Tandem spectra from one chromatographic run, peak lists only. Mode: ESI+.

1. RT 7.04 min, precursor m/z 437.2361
> 30 %: 437.2350
≤ 10 %: 78.9236, 102.1135, 168.0261, 221.1308, 277.0118, 327.1830, 340.2034, 347.1829, 371.2198

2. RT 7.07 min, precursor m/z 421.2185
> 30 %: 421.2177
10–30 %: 110.9797, 224.7876, 313.2033
≤ 10 %: 130.0865, 149.0251, 248.0802, 355.2069, 362.1374, 419.2226

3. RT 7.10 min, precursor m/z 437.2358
> 30 %: 437.2347
≤ 10 %: 131.0040, 158.0849, 163.9058, 171.0284, 189.0503, 212.8998, 296.2044, 331.2656, 340.9775

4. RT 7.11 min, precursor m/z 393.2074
> 30 %: 149.0244, 393.2082
10–30 %: 116.9722, 144.9270, 202.9005, 257.0101, 313.2382, 325.1509, 327.1596, 391.2365

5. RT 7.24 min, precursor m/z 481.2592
> 30 %: 481.2615
10–30 %: 186.1073, 254.1026
≤ 10 %: 95.0838, 116.0560, 116.0753, 149.0293, 201.0840, 336.2299, 427.1802

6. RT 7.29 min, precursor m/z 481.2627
> 30 %: 481.2603
10–30 %: 87.0435
≤ 10 %: 148.9872, 169.2005, 199.0342, 235.1046, 253.0136, 282.9019, 330.7772, 332.9318

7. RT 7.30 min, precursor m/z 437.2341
> 30 %: 437.2335
10–30 %: 197.0258
≤ 10 %: 135.0805, 184.8889, 223.0949, 230.8902, 327.2258, 339.2031, 388.1833, 422.3661

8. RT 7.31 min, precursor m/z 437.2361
> 30 %: 437.2330
≤ 10 %: 130.9927, 162.0229, 174.0349, 238.1257, 248.9639, 279.9209, 355.8328, 369.2380, 421.3743

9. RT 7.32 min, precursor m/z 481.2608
> 30 %: 481.2607
10–30 %: 172.0941, 254.0994
≤ 10 %: 133.0987, 225.1423, 256.0804, 315.1816, 357.2290, 363.1140, 479.2454

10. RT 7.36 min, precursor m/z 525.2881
> 30 %: 525.2880
10–30 %: 249.1081
≤ 10 %: 162.0330, 172.0916, 173.1064, 185.0322, 301.1351, 323.1967, 337.1693, 407.4665

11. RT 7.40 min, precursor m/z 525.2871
> 30 %: 525.2880
10–30 %: 301.1364
≤ 10 %: 139.0834, 143.9999, 164.9176, 172.0977, 245.1084, 249.1073, 297.1676, 378.0868

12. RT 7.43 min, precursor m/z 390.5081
> 30 %: 87.0446, 115.0665, 121.1003, 145.0417, 149.0224, 149.0428, 167.0363, 290.1173, 307.2459
10–30 %: 194.0211

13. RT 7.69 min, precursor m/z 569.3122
> 30 %: 569.3110
10–30 %: 268.1152
≤ 10 %: 245.0897, 325.2726, 338.9980, 349.2266, 412.5054, 432.8806, 566.3348, 567.2964

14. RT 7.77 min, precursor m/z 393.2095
> 30 %: 149.0218, 393.2073
10–30 %: 105.0713, 158.9967, 249.9716, 313.1649, 329.8235, 376.0103
≤ 10 %: 162.0735, 210.0812

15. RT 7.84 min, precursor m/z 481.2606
> 30 %: 481.2606
≤ 10 %: 172.0305, 174.9078, 175.0287, 221.0923, 229.0724, 254.0956, 312.8083, 343.0506, 439.2689

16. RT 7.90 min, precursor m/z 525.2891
> 30 %: 525.2870
≤ 10 %: 87.0445, 153.9926, 172.1013, 185.0537, 209.0250, 240.0865, 311.2516, 331.1712, 366.9531

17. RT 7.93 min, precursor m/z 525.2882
> 30 %: 525.2868
10–30 %: 523.2685
≤ 10 %: 87.0446, 133.0848, 261.2497, 285.1161, 427.8621, 429.1212, 457.7529, 503.1271

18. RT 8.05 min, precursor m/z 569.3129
> 30 %: 569.3102
10–30 %: 441.1292
≤ 10 %: 130.0864, 164.9227, 213.1086, 262.0697, 289.1816, 321.8758, 350.8221, 362.8790

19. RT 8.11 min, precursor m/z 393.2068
> 30 %: 393.2094
10–30 %: 117.9588, 130.0932, 149.0248, 150.0258, 197.9057, 201.1318, 213.0325, 275.1073, 349.1833

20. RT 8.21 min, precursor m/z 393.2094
> 30 %: 393.2068
10–30 %: 149.0260, 199.0256
≤ 10 %: 149.1327, 183.0796, 200.1253, 209.0843, 243.0927, 301.2613, 368.2833

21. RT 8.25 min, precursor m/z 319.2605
> 30 %: 245.9957, 260.0110, 278.0206, 290.0219, 308.0329
10–30 %: 197.9751, 201.0186, 215.0345, 227.9848, 248.0105

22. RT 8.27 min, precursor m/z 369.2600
> 30 %: 369.2596
10–30 %: 162.9953, 191.0022, 263.2809, 327.2274
≤ 10 %: 116.0687, 116.9736, 170.9911, 175.0760, 326.1909

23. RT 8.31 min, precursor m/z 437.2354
> 30 %: 437.2359
≤ 10 %: 125.0975, 135.1267, 172.0932, 176.1351, 245.0743, 257.8329, 313.1627, 370.7636, 391.2365

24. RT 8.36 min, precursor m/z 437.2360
> 30 %: 437.2339
≤ 10 %: 127.9709, 133.9785, 157.0370, 163.0012, 175.0263, 195.0416, 208.2214, 404.8069, 435.2233

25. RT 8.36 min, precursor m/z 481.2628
> 30 %: 481.2606
10–30 %: 172.0948
≤ 10 %: 143.0166, 201.0080, 211.0789, 225.1402, 336.0623, 403.7877, 461.4276, 479.2478

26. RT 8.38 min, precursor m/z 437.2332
> 30 %: 437.2333
10–30 %: 184.8859
≤ 10 %: 120.0275, 171.1167, 184.9079, 223.0919, 269.1513, 331.1859, 416.3215, 435.2153

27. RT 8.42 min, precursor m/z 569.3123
> 30 %: 569.3116
10–30 %: 132.9840, 162.9173, 542.9712
≤ 10 %: 165.1602, 196.9979, 221.0096, 283.2597, 283.3233, 482.6603

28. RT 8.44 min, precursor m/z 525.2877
> 30 %: 525.2880
10–30 %: 184.8900
≤ 10 %: 132.9863, 184.9809, 217.8854, 226.0589, 253.8744, 297.9551, 371.1732, 522.5945

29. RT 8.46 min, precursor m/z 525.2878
> 30 %: 525.2879
10–30 %: 89.0592
≤ 10 %: 118.0733, 206.0214, 264.8607, 286.9452, 291.2069, 301.0926, 340.9738, 375.3246

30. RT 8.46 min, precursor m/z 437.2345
> 30 %: 437.2350
10–30 %: 184.8917
≤ 10 %: 127.9978, 146.0707, 149.1377, 169.0351, 174.9973, 239.0223, 245.0059, 254.8350

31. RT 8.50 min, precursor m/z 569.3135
> 30 %: 569.3145
10–30 %: 147.1176, 172.0942, 184.8879, 282.1135, 346.7868
≤ 10 %: 118.0064, 133.0826, 177.0914, 411.2350

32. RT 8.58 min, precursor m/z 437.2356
> 30 %: 437.2366
10–30 %: 184.8886
≤ 10 %: 123.1222, 129.0705, 130.0888, 172.1000, 185.8908, 239.0684, 268.1187, 434.3326

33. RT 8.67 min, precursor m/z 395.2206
> 30 %: 116.9727, 167.0363, 170.9954, 173.0115, 174.9904, 184.9871, 185.0107, 189.0065, 331.1710, 393.2080

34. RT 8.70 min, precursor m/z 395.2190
> 30 %: 116.9719, 167.0354, 170.9965, 173.0094, 174.9889, 184.9857, 185.0104, 189.0051, 199.0252, 393.2094

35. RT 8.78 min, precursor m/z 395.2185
> 30 %: 126.9760, 185.0105, 189.0054, 393.2089
10–30 %: 130.9991, 142.9994, 168.0390, 170.9944, 173.0125, 174.9907

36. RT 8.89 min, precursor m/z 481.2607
> 30 %: 481.2606
≤ 10 %: 171.0309, 213.0505, 272.9573, 278.9173, 315.2026, 328.1433, 329.8199, 343.2200, 351.0529

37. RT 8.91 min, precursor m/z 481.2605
> 30 %: 481.2611
10–30 %: 172.0940
≤ 10 %: 133.0849, 163.0417, 186.1127, 213.0129, 238.0858, 343.2165, 397.0057, 479.3313

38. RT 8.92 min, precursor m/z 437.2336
> 30 %: 437.2344
10–30 %: 199.0231
≤ 10 %: 121.1057, 172.0962, 185.0076, 202.8977, 306.8211, 313.1639, 315.1850, 349.2527

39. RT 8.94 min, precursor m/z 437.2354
> 30 %: 437.2350
10–30 %: 184.8877
≤ 10 %: 101.0616, 186.1093, 190.9463, 230.7332, 254.0962, 283.1093, 377.1768, 398.3496

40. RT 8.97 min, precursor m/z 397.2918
> 30 %: 397.2919
10–30 %: 115.9614, 116.9829, 118.9649, 145.0170, 147.0091, 158.9953, 174.9886, 185.0121, 190.9957

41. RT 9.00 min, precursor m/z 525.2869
> 30 %: 525.2857
10–30 %: 184.8897, 523.5979
≤ 10 %: 149.0940, 158.9633, 196.0394, 240.9561, 276.8001, 286.1476, 523.3231

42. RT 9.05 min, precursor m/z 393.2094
> 30 %: 393.2090
10–30 %: 101.0608, 149.0224, 150.0266, 189.0010, 191.0204, 193.0008, 195.0692, 346.1553, 348.3506

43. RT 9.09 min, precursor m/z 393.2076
> 30 %: 393.2093
10–30 %: 116.9717, 149.0217, 158.9984, 172.0958, 173.0097, 174.9892, 184.8892, 195.0665, 319.3204

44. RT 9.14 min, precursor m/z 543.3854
> 30 %: 543.3865
10–30 %: 90.9734, 184.8943, 280.8962
≤ 10 %: 166.9919, 240.0867, 354.0950, 461.7852, 499.2115, 541.2848

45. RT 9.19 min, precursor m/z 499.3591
> 30 %: 499.3615
10–30 %: 115.9660, 284.8119, 497.2448
≤ 10 %: 119.0820, 158.0822, 198.9081, 219.0605, 316.2021, 339.2873

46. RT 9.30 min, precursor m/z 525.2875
> 30 %: 525.2858
10–30 %: 349.0373, 522.5900
≤ 10 %: 98.9842, 132.9886, 173.0332, 251.9145, 252.8757, 291.9875, 509.3889

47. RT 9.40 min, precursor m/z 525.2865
> 30 %: 525.2850
10–30 %: 522.5974
≤ 10 %: 86.0589, 190.8993, 212.0622, 258.2847, 313.6762, 346.7902, 351.0118, 523.2680

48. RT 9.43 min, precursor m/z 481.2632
> 30 %: 481.2616
10–30 %: 479.2382
≤ 10 %: 103.0920, 109.0988, 172.0976, 184.8848, 201.1233, 203.0335, 286.9517, 478.1944

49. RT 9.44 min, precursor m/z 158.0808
> 30 %: 156.0808
10–30 %: 77.0385, 90.9734, 112.0733, 124.0038, 128.0630, 129.0659, 143.0701
≤ 10 %: 104.0550, 155.0751

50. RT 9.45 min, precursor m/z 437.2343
> 30 %: 437.2357
10–30 %: 184.8911
≤ 10 %: 92.9655, 161.0931, 172.1010, 183.0502, 215.0019, 262.8587, 389.2994, 434.3461

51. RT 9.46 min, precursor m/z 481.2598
> 30 %: 481.2610
≤ 10 %: 165.2088, 184.8833, 186.1045, 215.8334, 275.0777, 276.9092, 313.8524, 358.6806, 421.3537

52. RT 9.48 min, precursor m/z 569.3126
> 30 %: 569.3113
10–30 %: 181.0360, 184.8903, 246.0399, 250.2451, 259.9374, 319.9458, 329.2823, 358.1011, 441.3672

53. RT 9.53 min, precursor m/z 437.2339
> 30 %: 437.2348
10–30 %: 184.8887
≤ 10 %: 97.1005, 121.0641, 128.8988, 149.0230, 152.0061, 158.0747, 185.8883, 313.1702

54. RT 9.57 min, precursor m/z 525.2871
> 30 %: 525.2870
10–30 %: 184.8873
≤ 10 %: 99.0791, 111.0781, 125.0998, 252.8781, 457.2047, 522.5952, 523.2651, 523.6007

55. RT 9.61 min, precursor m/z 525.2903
> 30 %: 525.2867
10–30 %: 522.5898, 523.2729
≤ 10 %: 137.0375, 190.9024, 226.9595, 233.0823, 359.1703, 418.7466, 523.5986

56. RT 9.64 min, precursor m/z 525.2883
> 30 %: 525.2856
10–30 %: 522.5976
≤ 10 %: 107.9661, 119.0842, 153.1676, 162.9988, 184.8880, 190.9021, 198.1967, 252.8750

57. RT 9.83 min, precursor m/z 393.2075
> 30 %: 393.2076
10–30 %: 134.1004, 149.0247, 158.0846, 184.8881
≤ 10 %: 87.0428, 90.9753, 240.0681, 254.1024, 263.1907

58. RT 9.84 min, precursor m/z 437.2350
> 30 %: 437.2352
10–30 %: 162.9979, 184.8896
≤ 10 %: 101.0556, 111.0822, 212.1551, 252.8733, 321.1273, 420.4133, 421.3881

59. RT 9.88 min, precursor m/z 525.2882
> 30 %: 525.2891
10–30 %: 120.9855, 293.2798
≤ 10 %: 128.9554, 184.8907, 340.9666, 481.3724, 522.5995, 523.2690, 523.5954

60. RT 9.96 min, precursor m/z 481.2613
> 30 %: 481.2609
≤ 10 %: 81.0715, 109.1056, 163.1483, 172.0973, 313.1697, 321.0918, 343.2197, 373.3170, 417.0601

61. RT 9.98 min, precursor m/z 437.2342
> 30 %: 437.2354
10–30 %: 172.0932, 184.8898
≤ 10 %: 107.0489, 162.9985, 172.1115, 201.0473, 239.1329, 320.8781, 419.3810

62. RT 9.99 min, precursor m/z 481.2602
> 30 %: 481.2609
≤ 10 %: 97.1045, 111.1179, 163.1483, 172.1024, 173.1008, 209.1977, 347.2190, 413.9968, 462.4295

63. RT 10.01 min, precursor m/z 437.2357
> 30 %: 437.2353
10–30 %: 184.8904, 268.1173, 435.2188
≤ 10 %: 85.0276, 90.9753, 97.1025, 100.0550, 186.1134, 269.1155

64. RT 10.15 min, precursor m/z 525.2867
> 30 %: 525.2839
10–30 %: 162.9999, 184.8866, 190.9029
≤ 10 %: 109.1009, 161.1208, 219.0593, 221.0037, 252.8791, 359.1776

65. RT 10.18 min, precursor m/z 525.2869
> 30 %: 525.2880
10–30 %: 151.0054, 161.8787, 184.8880, 222.0095, 231.0986, 522.5961
≤ 10 %: 135.0042, 172.0999, 201.1374

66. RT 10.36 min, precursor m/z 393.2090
> 30 %: 393.2098
10–30 %: 90.9775, 101.0577, 134.0962, 158.0824, 158.9626, 177.0175, 226.9544, 322.2520, 350.1861

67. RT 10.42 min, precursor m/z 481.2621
> 30 %: 481.2615
10–30 %: 217.0765, 218.9932, 315.1911, 392.1889, 472.5394
≤ 10 %: 107.9641, 216.9740, 286.0303, 479.4455

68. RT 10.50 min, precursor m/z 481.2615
> 30 %: 481.2599
10–30 %: 70.0911, 109.0989, 163.1179, 172.1241, 262.0989, 343.2173, 344.2228, 435.2542, 461.4225

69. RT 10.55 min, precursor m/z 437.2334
> 30 %: 437.2366
10–30 %: 80.9482, 87.0430, 163.0002, 172.0961, 271.1252, 301.1743, 359.1746, 362.1266, 421.3586

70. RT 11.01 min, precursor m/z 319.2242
> 30 %: 260.0112, 278.0222, 290.0217, 308.0324
10–30 %: 215.0349, 227.9856, 229.9998, 245.9959, 248.0120
≤ 10 %: 201.0186

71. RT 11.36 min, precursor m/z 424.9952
> 30 %: 359.9303, 401.9779
10–30 %: 229.1329, 314.2226, 322.0457, 327.9192, 341.9256, 402.9773, 403.9812, 411.9785

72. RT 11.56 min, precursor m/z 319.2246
> 30 %: 260.0114, 278.0214, 290.0218, 308.0326
10–30 %: 215.0350, 227.9849, 230.0017, 245.9957, 248.0120
≤ 10 %: 201.0191

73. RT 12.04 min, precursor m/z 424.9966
> 30 %: 320.0342, 401.9806
10–30 %: 280.9638, 290.0253, 311.8911, 341.9245, 356.9416, 359.9306, 403.9739, 411.9789

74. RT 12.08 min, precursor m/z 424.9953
> 30 %: 320.0284, 343.9165, 401.9819, 403.9795
10–30 %: 309.9000, 313.8852, 326.9318, 359.1713, 361.9339, 411.9797

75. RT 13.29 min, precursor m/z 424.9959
> 30 %: 320.0321, 401.9810, 403.9788
10–30 %: 226.9753, 309.8954, 351.9203, 355.1820, 357.1928, 358.9318, 359.9328

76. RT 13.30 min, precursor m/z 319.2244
> 30 %: 245.9970, 260.0118, 278.0229, 290.0226, 308.0341
10–30 %: 215.0353, 227.9865, 230.0007, 248.0116
≤ 10 %: 201.0202

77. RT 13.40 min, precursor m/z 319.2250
> 30 %: 260.0124, 278.0227, 290.0224, 308.0328
10–30 %: 215.0359, 227.9853, 230.0016, 245.9959
≤ 10 %: 186.0094, 248.0125

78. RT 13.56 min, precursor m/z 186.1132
> 30 %: 98.9603, 101.0588, 116.9718, 118.9676, 126.9671, 128.9624
10–30 %: 82.0647, 99.9693, 100.9573, 117.9764

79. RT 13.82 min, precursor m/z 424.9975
> 30 %: 320.0317, 401.9808, 403.9796, 411.9795
10–30 %: 266.9341, 280.9413, 309.8985, 343.9274, 361.9374, 402.9856

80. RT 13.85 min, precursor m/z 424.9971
> 30 %: 320.0318, 361.9416, 401.9804
10–30 %: 290.0255, 322.0550, 343.9180, 359.9388, 403.9830, 411.9734, 413.9721

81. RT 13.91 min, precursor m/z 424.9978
> 30 %: 401.9788, 403.9754
10–30 %: 309.9122, 311.8862, 320.0336, 322.0476, 323.9170, 329.9113, 383.9633, 404.9926

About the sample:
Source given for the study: environmental samples
Mass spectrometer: maXis
Preparation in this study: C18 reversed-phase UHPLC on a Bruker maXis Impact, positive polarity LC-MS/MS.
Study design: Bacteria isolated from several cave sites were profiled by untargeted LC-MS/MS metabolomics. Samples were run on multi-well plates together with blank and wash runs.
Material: bacterial isolate
Setting: cave
Dataset: Cave Bacteria Metabolic Profiling
